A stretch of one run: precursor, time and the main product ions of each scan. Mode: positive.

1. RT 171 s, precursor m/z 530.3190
127.090/19
155.084/23
229.158/100
230.159/12
284.140/6

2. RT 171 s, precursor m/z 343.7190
70.066/16
107.052/8
112.093/8
116.071/9
120.083/11
127.083/10
155.082/14
157.115/6
166.063/6
169.110/43
170.116/6
183.156/7
186.135/31
197.100/47
198.114/8
214.132/100
215.126/12
217.132/11
229.159/21
251.149/10
274.156/10
311.188/7

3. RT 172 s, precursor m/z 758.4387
199.109/15
217.135/18
227.103/20
229.141/5
245.132/10
247.130/5
268.168/8
326.183/4
344.185/100
345.186/11
415.243/5
491.256/4
588.303/18
589.301/9

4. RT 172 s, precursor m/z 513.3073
70.066/24
72.084/35
148.062/21
171.153/62
181.099/28
195.115/21
209.092/54
214.149/23
217.141/29
229.155/15
245.120/100
246.123/24
285.145/14
314.192/17
342.183/77
343.191/20
358.211/24
359.211/16
427.272/27
455.263/37
472.281/18
486.265/14

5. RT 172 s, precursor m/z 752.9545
185.093/9
201.122/8
215.142/100
226.119/22
229.159/44
230.126/9
263.135/9
316.186/13
326.204/16
340.158/37
341.163/8
344.189/9
409.246/10
424.234/12
425.244/14
426.244/10
453.245/37
530.291/8
537.297/13
635.352/9
638.361/9
639.358/14

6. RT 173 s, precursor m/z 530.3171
127.089/22
128.090/4
155.082/24
217.132/4
229.157/100
230.160/11
284.132/9
302.145/5

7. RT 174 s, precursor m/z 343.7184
70.068/26
98.059/8
112.087/24
120.083/9
127.092/32
142.098/14
154.098/19
155.084/28
157.107/11
169.110/53
179.098/10
186.138/41
197.105/49
214.132/100
215.132/15
217.136/29
223.156/10
229.155/29
230.153/11
251.144/16
294.154/9
310.202/14

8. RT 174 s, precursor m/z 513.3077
120.083/16
126.056/10
167.119/13
171.149/27
181.095/7
195.116/12
199.142/12
209.092/8
217.135/38
218.138/8
227.105/10
245.120/100
246.124/11
314.189/10
342.182/53
343.184/9
358.213/12
427.270/17
455.266/27
456.274/11
472.296/13
486.272/9

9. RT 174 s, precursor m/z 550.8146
70.068/10
120.080/8
127.091/7
136.078/9
155.083/28
183.150/29
211.148/7
213.087/13
217.136/20
230.115/100
231.115/11
233.128/10
235.146/18
240.170/13
245.127/19
252.136/16
263.136/14
337.223/51
338.230/16
365.219/27
399.202/7
408.178/7

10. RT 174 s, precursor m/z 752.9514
97.074/14
169.135/34
200.147/14
213.129/14
215.141/100
217.136/19
226.125/17
229.160/28
244.135/15
305.160/18
308.167/16
312.177/14
314.195/16
316.180/20
340.157/34
360.188/14
375.711/15
425.717/15
428.224/17
437.201/16
441.096/15
453.257/15

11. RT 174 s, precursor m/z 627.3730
120.083/15
127.087/21
155.080/26
183.156/11
201.131/21
217.131/14
227.181/10
229.159/56
230.160/11
244.133/13
245.127/29
263.145/10
282.171/12
286.186/29
287.190/12
308.196/11
337.221/17
383.232/100
384.226/39
462.241/14
530.294/13
583.335/12

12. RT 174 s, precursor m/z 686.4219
70.069/15
154.098/13
156.098/12
167.083/18
169.113/14
171.083/11
184.106/10
185.093/15
189.091/11
197.110/13
212.108/18
217.082/15
229.156/100
244.119/10
288.118/11
309.148/11
413.233/18
423.226/11
447.208/10
517.275/11
534.214/11
573.317/16

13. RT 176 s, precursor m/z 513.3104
70.068/10
72.085/9
120.083/32
126.057/12
167.120/8
171.151/32
181.098/8
195.113/26
199.144/8
209.092/8
214.139/11
217.134/41
218.140/8
227.105/13
245.119/100
246.123/16
342.182/50
343.187/11
358.215/18
427.271/17
455.266/46
472.292/16

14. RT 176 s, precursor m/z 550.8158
70.069/11
120.087/9
136.079/11
155.085/26
183.151/32
213.089/20
217.135/20
218.135/8
230.115/100
231.117/16
235.149/21
240.168/8
245.128/18
252.135/13
263.140/12
269.163/8
337.223/47
342.193/6
365.217/25
366.226/6
399.208/12
400.184/5

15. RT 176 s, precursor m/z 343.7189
70.067/53
110.073/19
112.091/23
116.071/15
154.103/13
155.082/43
156.098/12
157.107/28
169.110/100
186.136/56
197.104/64
214.131/75
217.135/21
223.155/21
229.155/30
234.121/14
251.160/21
252.147/18
257.141/14
295.202/13
310.199/13
311.181/31

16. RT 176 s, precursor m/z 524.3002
171.150/98
172.153/26
195.102/20
217.137/32
229.153/24
245.127/36
247.122/18
266.131/16
267.100/21
342.185/29
356.150/16
358.211/15
376.683/100
377.191/63
377.693/15
383.205/18
395.149/19
425.211/40
449.260/17
455.277/16
472.298/15
508.243/62

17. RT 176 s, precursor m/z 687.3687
120.079/6
157.099/6
167.080/13
169.109/6
171.077/9
183.149/8
185.095/10
189.088/7
195.082/7
211.143/7
212.109/16
217.085/24
218.079/6
229.156/100
230.158/10
288.117/8
309.151/12
315.157/6
332.147/7
343.199/9
440.246/11
534.227/19

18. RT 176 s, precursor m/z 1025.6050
195.118/13
245.119/33
314.190/12
342.180/42
355.164/11
358.220/12
373.167/19
427.270/27
455.266/38
456.284/11
472.288/16
486.261/13
555.327/15
583.322/68
584.327/20
653.403/14
682.398/13
781.459/56
782.461/22
827.430/100
828.441/44
829.434/14

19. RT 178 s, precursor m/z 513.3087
70.068/12
72.085/12
101.072/9
120.084/43
126.058/9
148.063/10
167.121/11
171.149/26
195.115/14
199.148/10
217.136/54
218.139/8
227.107/9
245.119/100
246.124/15
342.183/43
343.189/18
358.214/24
427.275/15
455.263/32
472.287/19
486.271/9

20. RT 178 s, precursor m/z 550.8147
70.069/10
136.078/29
155.083/23
183.152/36
211.147/11
212.110/8
213.089/26
217.135/39
218.137/15
230.115/100
231.121/8
235.147/21
240.172/9
245.131/23
252.138/16
263.138/18
269.163/9
302.161/9
337.225/63
338.230/11
365.218/23
399.204/10

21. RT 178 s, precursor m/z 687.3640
70.067/12
169.105/14
186.092/10
189.089/13
197.104/13
211.151/20
212.104/27
217.088/14
229.155/100
235.111/13
263.141/12
278.144/10
288.120/15
301.152/11
323.167/16
331.169/12
332.160/17
341.189/13
428.213/12
430.254/11
440.248/15
516.209/13

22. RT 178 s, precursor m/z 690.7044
120.085/29
183.149/34
211.148/20
212.108/27
215.141/22
217.089/26
226.122/45
229.156/100
230.163/28
235.120/24
269.108/22
314.141/26
314.668/22
331.167/39
332.175/27
363.178/42
380.173/56
397.166/29
428.214/57
429.217/22
472.238/21
516.203/20

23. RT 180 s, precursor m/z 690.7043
86.098/20
212.127/18
215.138/29
217.087/32
225.015/19
226.120/27
227.101/19
229.158/61
245.139/23
269.108/29
278.141/25
309.148/18
323.168/20
331.162/43
341.183/29
342.192/24
363.178/24
380.670/27
395.226/23
396.221/20
428.214/100
573.295/27

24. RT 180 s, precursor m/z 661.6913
116.071/24
147.081/35
167.086/20
211.151/19
217.134/22
226.156/21
228.104/19
230.115/19
235.120/41
244.132/88
245.129/23
279.149/30
294.127/18
302.146/25
326.206/34
335.182/19
340.133/18
341.187/100
360.188/36
363.178/25
380.162/27
425.204/27

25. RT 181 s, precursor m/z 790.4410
120.081/20
127.088/9
136.074/14
155.081/32
212.108/10
229.155/64
230.154/17
233.131/13
245.130/11
252.125/17
261.125/37
286.176/29
301.131/8
337.225/18
341.169/8
383.229/100
384.235/30
390.176/14
408.190/14
505.252/10
528.292/9
530.294/16

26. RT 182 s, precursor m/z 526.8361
115.091/11
183.153/26
192.131/14
215.143/16
227.104/15
229.159/100
230.158/43
256.181/11
268.171/18
271.114/11
274.148/20
278.167/11
283.200/11
312.891/11
325.212/19
327.686/19
342.205/17
342.743/11
362.207/11
391.225/14
393.220/10
495.346/12

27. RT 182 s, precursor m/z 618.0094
110.074/16
136.077/27
147.078/16
166.053/16
211.142/42
229.154/35
244.129/75
245.130/21
249.096/15
252.140/20
266.124/20
278.151/38
323.224/23
332.166/20
341.182/100
367.736/16
405.720/29
406.745/17
437.195/15
454.979/15
468.757/15
484.497/15

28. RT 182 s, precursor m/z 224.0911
152.042/4
153.051/5
170.063/6
171.056/7
179.063/100
180.066/27
181.086/6
197.078/8
207.056/41
208.063/8

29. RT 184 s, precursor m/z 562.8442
120.084/42
126.058/18
171.152/84
195.116/27
199.116/52
214.138/16
217.136/61
227.102/75
229.121/40
245.127/72
247.130/23
292.169/23
342.184/100
343.185/24
344.181/65
358.214/17
375.238/21
427.270/28
455.264/91
456.268/26
472.293/41
555.332/19

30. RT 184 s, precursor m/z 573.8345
70.067/22
86.094/19
162.087/23
171.151/85
187.111/12
195.110/23
199.143/27
217.132/37
219.148/11
226.125/15
366.167/14
377.678/12
425.216/19
426.221/100
426.722/26
427.217/14
449.249/11
455.258/12
474.742/64
475.246/36
475.751/14
508.244/18

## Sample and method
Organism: Pseudomonas aeruginosa
Mass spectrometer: microTOF LC
Study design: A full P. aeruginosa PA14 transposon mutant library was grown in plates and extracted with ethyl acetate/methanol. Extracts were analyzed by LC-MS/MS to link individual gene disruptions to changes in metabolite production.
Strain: PA14
Genotype: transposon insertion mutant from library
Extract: ethyl acetate/methanol
Title: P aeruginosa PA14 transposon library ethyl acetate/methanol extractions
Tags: proteomics
